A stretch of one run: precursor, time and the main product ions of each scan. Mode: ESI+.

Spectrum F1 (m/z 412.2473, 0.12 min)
                  MZ Relative intensity %
            325.2696                   23
            100.1084                  100
             88.1093                   23
             83.0830                    9

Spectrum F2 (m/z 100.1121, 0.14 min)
                  MZ Relative intensity %
            100.1086                   85
             83.0830                   78
             55.0548                  100

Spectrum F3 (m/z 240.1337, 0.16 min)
                  MZ Relative intensity %
            240.1348                  100
            223.1492                    3
            223.1178                    4
            198.1214                    5
            198.0887                    8
            195.1208                    5
            181.0973                    3
            180.9775                    8
            155.1154                    3
            153.1025                    3
            149.0227                    2
            139.0875                    2
            127.0863                   51
             85.0409                   25
             84.0823                    3

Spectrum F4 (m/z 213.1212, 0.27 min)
                  MZ Relative intensity %
            197.0916                   11
            196.1143                   16
            196.0916                    7
            195.1199                   11
            195.1005                   11
            171.9884                   12
            171.1310                   12
            171.1057                   35
            171.0694                   12
            154.9709                    5
            154.0802                   34
            153.0947                    4
            130.0793                   19
            129.0393                    7
            129.0232                    7
            128.0378                    5
            127.0806                  100
            126.0895                   13
            113.9462                   10
            112.0345                   11
            100.1078                    4
             88.1094                   85
             88.0704                    5
             85.0361                   50
             84.0776                   13
             59.0601                   16

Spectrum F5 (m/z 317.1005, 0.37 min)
                  MZ Relative intensity %
            317.1015                   23
            234.9173                   21
            218.9437                   45
            136.9403                  100

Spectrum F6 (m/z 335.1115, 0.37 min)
                  MZ Relative intensity %
            335.1118                  100
            276.9001                    4
            252.8576                   15
            236.9148                   52
            234.9161                   14
            138.9376                   43
            136.9402                   41
            112.8956                   20
             96.9218                    2

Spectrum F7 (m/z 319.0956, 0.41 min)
                  MZ Relative intensity %
            319.0963                  100
            274.9102                    1
            236.9144                    5
            220.9411                   10
            218.9424                    5
            138.9386                   17
            136.9401                   10
             94.9315                    1

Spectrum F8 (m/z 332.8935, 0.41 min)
                  MZ Relative intensity %
            332.8932                   32
            234.9173                   78
            136.9397                  100

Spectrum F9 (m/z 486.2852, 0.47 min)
                  MZ Relative intensity %
            486.2834                  100
            387.1794                   12
            105.0698                    4
            100.1132                   46
             83.0867                    5

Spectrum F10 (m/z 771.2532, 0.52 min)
                  MZ Relative intensity %
            771.2562                    8
            455.1570                    4
            453.1719                   16
            426.1407                    6
            425.1350                  100
            385.1842                    4

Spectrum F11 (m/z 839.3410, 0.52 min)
                  MZ Relative intensity %
            839.3400                   12
            453.1673                  100
            425.1364                   39

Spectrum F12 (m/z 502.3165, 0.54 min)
                  MZ Relative intensity %
            502.3113                  100
            415.2133                   13
            119.0864                    6
             88.1134                  100

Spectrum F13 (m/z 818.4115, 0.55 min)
                  MZ Relative intensity %
            818.4111                   25
            432.2385                   50
            415.2123                  100
            404.2076                   16
            387.1810                   29
            281.1391                    6
            119.0861                   11

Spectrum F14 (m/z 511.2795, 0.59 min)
                  MZ Relative intensity %
            511.2823                  100
            494.3852                    4
            453.2003                    4
            453.1667                   76
            451.1417                   17
            437.2046                   12
            437.1831                    6
             97.0783                   74

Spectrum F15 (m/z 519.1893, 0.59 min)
                  MZ Relative intensity %
            519.1953                   16
            478.1389                   12
            459.1718                    7
            437.1945                  100

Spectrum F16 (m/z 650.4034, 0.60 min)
                  MZ Relative intensity %
            437.1938                    4
            415.2121                    7
            236.1843                   60
            235.1809                  100
            219.1746                   12

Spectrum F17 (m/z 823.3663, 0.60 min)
                  MZ Relative intensity %
            823.3642                   30
            437.1937                  100
            409.1620                   26

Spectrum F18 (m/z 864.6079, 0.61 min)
                  MZ Relative intensity %
            864.6146                   30
            454.1836                   12
            454.1691                   10
            453.1801                   12
            453.1588                    8
            450.3060                    5
            450.2862                    9
            450.2361                   15
            449.2436                    5
            448.2463                    5
            437.1884                   21
            434.2498                   25
            433.2585                    6
            433.2336                   54
            433.2002                    6
            432.2383                   62
            432.2114                   11
            431.2110                    8
            417.2192                   44
            416.2148                   77
            415.2341                    9
            415.2127                  100
            298.1375                    7
            297.1285                   10
            295.1142                    4
            281.1361                    5
            135.0837                    6
            119.0856                   19

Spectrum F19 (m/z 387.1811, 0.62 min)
                  MZ Relative intensity %
            387.1858                  100
            369.1758                    2
            331.1327                   43
            275.0670                    4
            267.1215                    5
            231.0782                    3
            175.0159                   16
            121.0652                   10
            119.0496                    2
            105.0716                   50

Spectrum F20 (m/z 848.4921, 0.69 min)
                  MZ Relative intensity %
            434.2453                   32
            433.2426                   45
            432.2387                   32
            417.2195                   68
            416.2164                  100
            415.2124                   70
            282.1424                    5
            281.1391                    6
            135.0806                    4
            120.0894                    6
            119.0861                   15

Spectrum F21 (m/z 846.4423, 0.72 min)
                  MZ Relative intensity %
            846.4395                   13
            432.2371                   36
            415.2105                  100
            281.1388                   12
            135.0808                    5
            119.0858                   12

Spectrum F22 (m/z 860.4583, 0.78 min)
                  MZ Relative intensity %
            860.4524                   23
            446.2533                   61
            432.2393                    7
            429.2275                  100
            415.2107                   16
            133.1023                    6
            119.0858                    7

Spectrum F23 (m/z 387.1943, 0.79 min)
                  MZ Relative intensity %
            387.1941                  100
            370.1859                   76
            352.1987                    4
            331.1322                   85
            314.1242                   57
            313.1198                   17
            275.0666                    9
            258.0643                    6
            257.0558                    5
            231.0774                    5
            175.0154                   28
            105.0686                    4
             83.0503                    7

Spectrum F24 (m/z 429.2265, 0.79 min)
                  MZ Relative intensity %
            429.2285                  100
            411.3189                    3
            383.3226                    3
            369.1834                   32
            313.1193                   23
            309.1680                    4
            295.1094                    3
            257.0642                    3
            149.0972                    3
            135.0796                    6
            133.1017                   36
            133.0649                    2
            131.0828                    2
            119.0846                   41
            117.0728                    2
            105.0677                    4
             83.0495                    2

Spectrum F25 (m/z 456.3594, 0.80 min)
                  MZ Relative intensity %
            456.3578                   33
            454.7340                    5
            439.3393                   49
            439.2399                    5
            421.3329                   48
            403.3193                   30
            397.2029                   11
            385.3125                   14
            375.3273                   18
            321.2500                    6
            303.2258                    6
            279.2292                    6
            156.1370                    5
            119.0891                    6
             88.1136                  100
             88.0769                    6
             59.0622                   11

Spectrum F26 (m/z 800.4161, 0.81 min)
                  MZ Relative intensity %
            800.4128                   28
            432.2362                   26
            415.2121                  100
            386.2097                   31
            369.1820                   64
            313.1212                   12
            281.1393                    5
            119.0866                    9

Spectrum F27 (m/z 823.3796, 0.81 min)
                  MZ Relative intensity %
            823.3773                   61
            455.1722                    5
            453.1682                    5
            439.2021                    4
            438.1966                    6
            437.1935                  100
            409.1688                   37
            408.1875                    5
            407.1824                    5

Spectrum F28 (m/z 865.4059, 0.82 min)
                  MZ Relative intensity %
            865.4084                   42
            453.1667                   20
            451.2091                  100
            451.1538                   14
            437.1958                   21

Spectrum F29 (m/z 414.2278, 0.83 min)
                  MZ Relative intensity %
            414.2312                   67
            397.2009                  100
            369.1832                    6
            313.1223                    5
            263.1275                   30
            207.1021                    6
            135.0805                   17
            133.0654                    9
            119.0860                   80
            107.0857                    5

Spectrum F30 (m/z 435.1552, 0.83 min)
                  MZ Relative intensity %
            418.2227                  100
            417.2271                    5
            352.1969                    4
            284.1461                    5
            283.1476                    5
            137.0848                    5
            136.0849                    9
            135.0798                   13
            133.0663                    4
            121.0922                    6
            120.0889                   19
            119.0856                   24

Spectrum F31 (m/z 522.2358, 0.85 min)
                  MZ Relative intensity %
            522.2384                   18
            505.2151                   10
            449.1488                  100
            393.0855                   40
            337.0237                   10
            260.9930                    5

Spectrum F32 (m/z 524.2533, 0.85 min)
                  MZ Relative intensity %
            524.2543                   20
            507.2285                    7
            451.1645                  100
            433.1543                    8
            395.1015                   19
            387.1959                    8
            377.0908                    5
            331.1294                   12

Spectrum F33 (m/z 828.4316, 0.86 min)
                  MZ Relative intensity %
            460.2673                   18
            438.1938                    6
            437.2021                    4
            432.2393                   11
            415.2119                   29
            414.2280                  100
            397.2026                   73
            263.1300                   12
            119.0868                   11

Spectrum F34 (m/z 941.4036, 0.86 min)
                  MZ Relative intensity %
            941.3976                   69
            527.3143                    5
            527.2078                   13
            437.1935                  100

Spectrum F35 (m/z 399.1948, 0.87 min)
                  MZ Relative intensity %
            399.1967                   88
            381.1371                   12
            343.1311                  100
            338.9683                   21
            299.1609                    7
            287.0671                   22
            283.1090                    9
            256.9656                    6
            227.0464                   10
            199.0730                    8
            175.0135                    6
            119.0868                   22

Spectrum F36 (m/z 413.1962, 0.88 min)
                  MZ Relative intensity %
            413.1959                  100
            395.1848                   12
            381.1508                    5
            381.1289                    8
            279.1231                   78
            263.1277                   27
            261.1148                    8
            133.0652                   93
            119.0868                    9
            115.0771                    5
            111.0430                    5
            105.0710                    9
            100.1169                    9

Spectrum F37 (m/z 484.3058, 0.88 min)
                  MZ Relative intensity %
            484.3055                  100
            467.3747                    8
            449.3624                    8
            431.3512                   10
            413.3406                    4
            403.3564                    7
            395.3263                    1
            389.3412                    1
            385.2061                    1
            251.1290                    5
            133.0654                    3
            100.1133                   14
             88.1138                   23
             88.0768                    2
             83.0869                    1

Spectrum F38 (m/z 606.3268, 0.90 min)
                  MZ Relative intensity %
            606.3300                  100
            550.2659                   18
            451.1632                   36
            433.1575                    2
            395.1011                    4
            387.1932                    2
            331.1315                    2
            102.1289                    3
            100.1132                    4

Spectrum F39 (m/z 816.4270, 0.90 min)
                  MZ Relative intensity %
            816.4251                   38
            474.2812                    8
            457.2584                    5
            439.2491                    8
            432.2369                   26
            420.1867                    5
            419.1833                    6
            415.2120                  100
            402.2256                   36
            385.2009                   40
            281.1369                    9
            251.1282                   46
            133.0652                    9
            119.0855                    8

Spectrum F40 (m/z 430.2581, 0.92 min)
                  MZ Relative intensity %
            430.2591                  100
            413.1974                   17
            385.2032                   13
            279.1225                    9
            263.1325                    3
            251.1282                   66
            133.0646                   80
             88.1133                   47

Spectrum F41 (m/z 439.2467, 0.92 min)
                  MZ Relative intensity %
            439.2475                   92
            422.3296                    8
            421.3270                   23
            403.3175                   12
            385.3094                    9
            375.3346                    7
            338.2148                    6
            305.1758                   12
            305.1262                   10
            304.1233                    7
            287.2407                    6
            261.1095                   70
            240.1473                    8
            133.0668                   16
            129.0625                    5
            119.0865                  100
            113.0595                    4
            111.0434                   12
             91.0549                    4

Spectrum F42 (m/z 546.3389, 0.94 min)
                  MZ Relative intensity %
            546.3327                  100
            529.3666                    8
            529.2822                    6
            511.4022                    8
            511.3872                    3
            505.3144                   14
            501.2766                   14
            493.4005                    6
            490.1264                    8
            490.1077                    3
            486.1302                    3
            472.2227                    5
            447.2108                    6
            415.2112                   50
            369.2902                    2
            281.1339                   10
            184.0710                    2
            135.0804                    7
            132.1360                    2
            124.1099                    2
            119.0875                   21
            115.0858                    2
             89.1152                    6
             88.1127                   22

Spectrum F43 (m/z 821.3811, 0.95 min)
                  MZ Relative intensity %
            821.3881                   54
            479.2438                    8
            453.1705                    9
            437.1927                   91
            407.1824                  100

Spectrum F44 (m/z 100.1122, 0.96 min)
                  MZ Relative intensity %
            100.1138                   92
             83.0872                   82
             55.0575                  100

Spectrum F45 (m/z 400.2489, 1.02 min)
                  MZ Relative intensity %
            400.2458                   51
            233.1165                   12
            187.1113                    6
            133.0646                   10
             88.1133                  100
             88.0763                    6

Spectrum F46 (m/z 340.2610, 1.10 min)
                  MZ Relative intensity %
            340.2589                   90
            323.2573                    5
            305.2402                    6
             74.0976                  100

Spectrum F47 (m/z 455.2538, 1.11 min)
                  MZ Relative intensity %
            455.2538                  100
            438.3473                    3
            437.3544                    3
            419.3341                    3
             59.0626                   53

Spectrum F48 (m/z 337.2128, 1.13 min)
                  MZ Relative intensity %
            337.2146                  100
            319.2660                    5
            295.2005                    5
            279.0909                   19
            238.1556                    6
            216.9488                   11
            187.1090                    8
            159.1144                    5
            133.0653                   21
            119.0830                    4
            105.0723                    6
             84.0829                    6
             59.0627                   82

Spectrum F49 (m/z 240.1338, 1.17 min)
                  MZ Relative intensity %
            240.1350                  100
            223.1259                    4
            223.0985                    4
            198.1593                    4
            198.1265                    4
            198.0919                   15
            195.1282                    3
            180.9778                    8
            180.1165                    2
            157.0854                    3
            156.0787                    2
            156.0492                    3
            155.1192                    2
            153.1025                    2
            153.0737                    2
            149.0252                    6
            139.0446                    2
            127.0867                   43
            115.0836                    2
            111.0527                    3
             85.0415                   27
             73.0343                    5

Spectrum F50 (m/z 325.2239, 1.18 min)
                  MZ Relative intensity %
            325.2285                  100
            308.2546                    8
            307.2747                    5
            307.2649                    4
            283.1541                    7
            280.1575                    8
            280.1070                    3
            279.1476                    4
            266.1443                    7
            265.1480                    7
            242.1926                    6
            238.1734                    8
            226.1727                    6
            224.1324                    7
            223.1086                    3
            208.1713                   14
            208.1578                    3
            196.1439                    5
            181.0582                    7
            180.1781                    8
            150.0285                    4
            149.0237                    4
            127.0820                    7
            100.1110                    6
             98.9836                    3
             88.1131                   22
             84.0841                    3
             59.0627                   47

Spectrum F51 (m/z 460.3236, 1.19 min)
                  MZ Relative intensity %
            460.3274                    7
            425.2324                   16
            419.1808                   12
            415.2119                   93
            309.1703                   27
            291.1580                   15
            281.1394                   12
            249.1116                  100
            233.1174                   17
            231.1013                   18
            187.1128                    5
            177.1259                    6
            141.0917                    5
            135.0801                   20
            133.0647                   72
            119.0858                   54
            100.1125                    4

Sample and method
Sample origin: Homo sapiens
Study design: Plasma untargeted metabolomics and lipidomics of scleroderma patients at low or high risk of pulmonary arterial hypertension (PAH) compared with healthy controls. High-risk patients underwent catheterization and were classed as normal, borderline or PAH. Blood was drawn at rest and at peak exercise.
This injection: method: reversed-phase LC-MS, positive mode, QTOF; material: plasma; treatment: rest; clinical group: scleroderma with PAH
Study: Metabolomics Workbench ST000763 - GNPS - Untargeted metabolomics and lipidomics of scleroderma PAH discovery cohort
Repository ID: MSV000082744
